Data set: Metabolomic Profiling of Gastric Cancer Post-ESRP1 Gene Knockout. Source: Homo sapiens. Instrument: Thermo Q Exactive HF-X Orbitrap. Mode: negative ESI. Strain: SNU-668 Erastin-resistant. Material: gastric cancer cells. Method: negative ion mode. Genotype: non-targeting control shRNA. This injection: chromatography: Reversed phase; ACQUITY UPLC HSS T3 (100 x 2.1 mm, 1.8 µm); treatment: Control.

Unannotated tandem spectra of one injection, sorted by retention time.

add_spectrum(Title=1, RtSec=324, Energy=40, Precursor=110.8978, mz_array=np.array([110.8987,78.9428]), intensity_array=np.array([1.000,0.593]))

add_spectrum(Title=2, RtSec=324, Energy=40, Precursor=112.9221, mz_array=np.array([112.9218,102.9882,80.0936]), intensity_array=np.array([1.000,0.157,0.075]))

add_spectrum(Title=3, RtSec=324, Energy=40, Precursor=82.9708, mz_array=np.array([80.0708,69.0121,68.9959,58.0816,53.9166,50.0796]), intensity_array=np.array([0.880,0.805,1.000,0.910,0.817,0.712]))

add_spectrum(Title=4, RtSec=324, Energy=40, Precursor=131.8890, mz_array=np.array([131.8889,115.9188,104.9844,61.9460]), intensity_array=np.array([1.000,0.095,0.088,0.052]))

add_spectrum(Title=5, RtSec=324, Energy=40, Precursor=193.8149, mz_array=np.array([193.8151,165.9639,164.9622,160.8904,160.8412,158.8457,61.9872]), intensity_array=np.array([0.044,0.012,0.018,0.015,1.000,0.097,0.056]))

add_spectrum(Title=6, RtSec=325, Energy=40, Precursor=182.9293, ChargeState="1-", mz_array=np.array([182.9294,61.9873]), intensity_array=np.array([0.520,1.000]))

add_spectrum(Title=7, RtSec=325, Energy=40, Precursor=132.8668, mz_array=np.array([132.8660,115.9204,99.9248,92.0242]), intensity_array=np.array([1.000,0.061,0.062,0.115]))

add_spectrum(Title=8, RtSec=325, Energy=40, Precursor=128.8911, mz_array=np.array([128.8912,102.9875,61.9873]), intensity_array=np.array([1.000,0.015,0.008]))

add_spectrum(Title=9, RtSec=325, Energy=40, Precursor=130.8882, mz_array=np.array([130.8882,115.9208,102.9875,56.9803]), intensity_array=np.array([1.000,0.007,0.030,0.006]))

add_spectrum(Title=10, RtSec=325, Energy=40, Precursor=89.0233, mz_array=np.array([89.0233,87.0078,71.0126]), intensity_array=np.array([1.000,0.017,0.018]))

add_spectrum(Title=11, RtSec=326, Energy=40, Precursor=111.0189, mz_array=np.array([111.0192,79.0742,68.9943]), intensity_array=np.array([1.000,0.133,0.153]))

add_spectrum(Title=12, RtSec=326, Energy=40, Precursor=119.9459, mz_array=np.array([93.9194,92.9590,76.9636,61.9872]), intensity_array=np.array([0.049,0.550,0.076,1.000]))

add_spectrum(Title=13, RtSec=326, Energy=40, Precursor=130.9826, mz_array=np.array([115.9189,114.9952,102.9873,86.9924]), intensity_array=np.array([0.445,0.330,1.000,0.308]))

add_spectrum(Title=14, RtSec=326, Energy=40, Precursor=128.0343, mz_array=np.array([128.0338,61.9873]), intensity_array=np.array([1.000,0.169]))

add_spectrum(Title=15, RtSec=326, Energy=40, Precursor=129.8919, mz_array=np.array([129.8919,125.6860,102.9880,60.3422,55.4480]), intensity_array=np.array([1.000,0.053,0.273,0.065,0.048]))

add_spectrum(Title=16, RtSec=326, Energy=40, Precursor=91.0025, mz_array=np.array([91.2177]), intensity_array=np.array([1.000]))

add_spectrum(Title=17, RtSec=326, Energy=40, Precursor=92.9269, mz_array=np.array([93.0336,92.9268]), intensity_array=np.array([0.041,1.000]))

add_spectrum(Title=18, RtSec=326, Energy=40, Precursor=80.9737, mz_array=np.array([78.8022,53.5162,50.8484]), intensity_array=np.array([1.000,0.825,0.904]))

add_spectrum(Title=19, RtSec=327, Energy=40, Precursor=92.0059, mz_array=np.array([59.6164,58.6498]), intensity_array=np.array([0.887,1.000]))

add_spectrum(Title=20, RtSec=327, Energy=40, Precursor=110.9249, mz_array=np.array([110.9248,70.2926]), intensity_array=np.array([1.000,0.053]))

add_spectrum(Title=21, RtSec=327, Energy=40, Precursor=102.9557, mz_array=np.array([92.9591,76.9631,62.8393]), intensity_array=np.array([1.000,0.569,0.502]))

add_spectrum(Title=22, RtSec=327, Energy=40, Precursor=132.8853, mz_array=np.array([132.8854,115.9183,92.0238,64.9401,62.0474]), intensity_array=np.array([1.000,0.025,0.021,0.016,0.015]))

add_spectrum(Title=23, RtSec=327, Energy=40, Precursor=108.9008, mz_array=np.array([80.0923,74.4389,52.5746]), intensity_array=np.array([1.000,0.978,0.917]))

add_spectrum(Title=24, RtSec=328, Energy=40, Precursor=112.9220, mz_array=np.array([112.9219,102.9875,75.3725,56.7739]), intensity_array=np.array([1.000,0.149,0.069,0.069]))

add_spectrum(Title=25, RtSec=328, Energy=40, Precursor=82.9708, mz_array=np.array([81.1037,80.0835,69.9487,65.0137]), intensity_array=np.array([1.000,0.898,0.765,0.812]))

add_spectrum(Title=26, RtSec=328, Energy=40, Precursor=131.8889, mz_array=np.array([131.8890,115.9195,109.3669,80.3264]), intensity_array=np.array([1.000,0.080,0.054,0.059]))

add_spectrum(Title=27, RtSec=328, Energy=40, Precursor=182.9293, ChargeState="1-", mz_array=np.array([182.9294,61.9873]), intensity_array=np.array([0.511,1.000]))

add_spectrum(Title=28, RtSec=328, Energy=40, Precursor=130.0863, mz_array=np.array([130.0863,103.9884,102.9881]), intensity_array=np.array([1.000,0.092,0.423]))

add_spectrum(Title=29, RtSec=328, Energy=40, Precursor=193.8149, mz_array=np.array([193.8151,166.9612,164.9632,160.8413,158.8459,61.9874]), intensity_array=np.array([0.038,0.011,0.016,1.000,0.099,0.056]))

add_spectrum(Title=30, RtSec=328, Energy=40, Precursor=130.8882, mz_array=np.array([130.8881,102.9877]), intensity_array=np.array([1.000,0.023]))

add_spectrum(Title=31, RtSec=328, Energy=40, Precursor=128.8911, mz_array=np.array([128.8911,102.9872]), intensity_array=np.array([1.000,0.020]))

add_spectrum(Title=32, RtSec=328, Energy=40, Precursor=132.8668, mz_array=np.array([132.8656,115.9198,99.9240,92.0241,65.0257]), intensity_array=np.array([1.000,0.074,0.070,0.082,0.049]))

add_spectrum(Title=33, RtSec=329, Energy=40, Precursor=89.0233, mz_array=np.array([89.0233,71.0128]), intensity_array=np.array([1.000,0.027]))

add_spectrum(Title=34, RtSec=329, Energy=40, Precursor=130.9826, mz_array=np.array([115.9198,102.9874]), intensity_array=np.array([0.470,1.000]))

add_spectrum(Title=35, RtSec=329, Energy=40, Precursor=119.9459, mz_array=np.array([92.9587,76.9640,76.7429,74.4902,61.9873]), intensity_array=np.array([0.590,0.052,0.053,0.057,1.000]))

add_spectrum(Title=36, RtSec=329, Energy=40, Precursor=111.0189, mz_array=np.array([111.0186,105.9850,68.9940]), intensity_array=np.array([1.000,0.120,0.183]))

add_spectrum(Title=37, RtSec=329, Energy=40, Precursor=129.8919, mz_array=np.array([129.8917,102.9879]), intensity_array=np.array([1.000,0.296]))

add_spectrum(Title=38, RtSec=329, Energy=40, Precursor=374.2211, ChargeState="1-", mz_array=np.array([374.2206,340.5337,303.1186,215.8510,154.3538,80.1512,56.4957,54.6155]), intensity_array=np.array([0.886,0.672,0.682,1.000,0.611,0.624,0.584,0.524]))

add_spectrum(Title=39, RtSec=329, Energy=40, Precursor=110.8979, mz_array=np.array([63.3840,61.4205]), intensity_array=np.array([0.759,1.000]))

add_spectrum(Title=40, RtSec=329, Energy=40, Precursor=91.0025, mz_array=np.array([89.1780,80.1166]), intensity_array=np.array([1.000,0.982]))

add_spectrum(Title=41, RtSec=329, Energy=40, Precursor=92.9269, mz_array=np.array([92.9269,56.2058]), intensity_array=np.array([1.000,0.039]))

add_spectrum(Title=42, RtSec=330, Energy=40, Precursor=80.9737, mz_array=np.array([61.9828,58.0339]), intensity_array=np.array([1.000,0.908]))

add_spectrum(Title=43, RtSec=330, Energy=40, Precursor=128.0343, mz_array=np.array([128.0342,127.8708]), intensity_array=np.array([1.000,0.425]))

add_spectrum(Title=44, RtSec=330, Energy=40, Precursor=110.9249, mz_array=np.array([111.0186,110.9251]), intensity_array=np.array([0.458,1.000]))

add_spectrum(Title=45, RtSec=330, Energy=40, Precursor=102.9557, mz_array=np.array([92.9588,74.9929,63.1820]), intensity_array=np.array([1.000,0.417,0.598]))

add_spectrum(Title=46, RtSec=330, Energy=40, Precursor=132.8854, mz_array=np.array([132.8854,115.9192,99.9250,92.0249]), intensity_array=np.array([1.000,0.017,0.023,0.034]))

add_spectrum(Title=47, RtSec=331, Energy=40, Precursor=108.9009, mz_array=np.array([108.9008,72.1249,55.9042]), intensity_array=np.array([1.000,0.660,0.760]))

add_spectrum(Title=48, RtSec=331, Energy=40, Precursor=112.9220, mz_array=np.array([112.9221,105.4366,102.9880,68.9944,67.6552,67.2873]), intensity_array=np.array([1.000,0.060,0.100,0.080,0.054,0.053]))

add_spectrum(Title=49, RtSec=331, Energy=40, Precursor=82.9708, mz_array=np.array([70.7033,54.0940]), intensity_array=np.array([1.000,0.818]))

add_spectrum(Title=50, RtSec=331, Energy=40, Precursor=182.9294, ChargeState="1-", mz_array=np.array([182.9294,61.9873]), intensity_array=np.array([0.560,1.000]))

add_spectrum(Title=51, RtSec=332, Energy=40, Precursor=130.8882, mz_array=np.array([130.8882,115.9210,102.9875,97.8699]), intensity_array=np.array([1.000,0.007,0.017,0.005]))

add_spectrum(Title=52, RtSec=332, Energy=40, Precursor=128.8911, mz_array=np.array([128.8912,102.9872,73.0865,61.9871]), intensity_array=np.array([1.000,0.017,0.006,0.006]))

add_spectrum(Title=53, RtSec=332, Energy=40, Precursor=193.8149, mz_array=np.array([193.8149,166.9603,164.9637,160.8907,160.8412,158.8456,148.9676,61.9872]), intensity_array=np.array([0.047,0.013,0.027,0.015,1.000,0.105,0.011,0.083]))

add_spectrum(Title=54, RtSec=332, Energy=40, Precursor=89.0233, mz_array=np.array([89.0233,87.0077,71.0126,51.8976]), intensity_array=np.array([1.000,0.026,0.018,0.009]))

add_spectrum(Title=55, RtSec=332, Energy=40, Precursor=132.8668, mz_array=np.array([132.8658,107.0349,92.0240]), intensity_array=np.array([1.000,0.046,0.089]))

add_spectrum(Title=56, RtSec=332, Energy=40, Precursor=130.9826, mz_array=np.array([115.9195,102.9873,86.9923,85.0640]), intensity_array=np.array([0.429,1.000,0.325,0.337]))

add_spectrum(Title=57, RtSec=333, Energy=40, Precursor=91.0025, mz_array=np.array([84.3138]), intensity_array=np.array([1.000]))

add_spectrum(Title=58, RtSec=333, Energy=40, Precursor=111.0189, mz_array=np.array([111.0190,106.4313,52.6673]), intensity_array=np.array([1.000,0.116,0.133]))

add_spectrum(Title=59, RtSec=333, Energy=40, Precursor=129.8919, mz_array=np.array([129.8918,102.9874]), intensity_array=np.array([1.000,0.247]))

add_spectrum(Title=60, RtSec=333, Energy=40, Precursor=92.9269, mz_array=np.array([92.9269,69.5123]), intensity_array=np.array([1.000,0.030]))
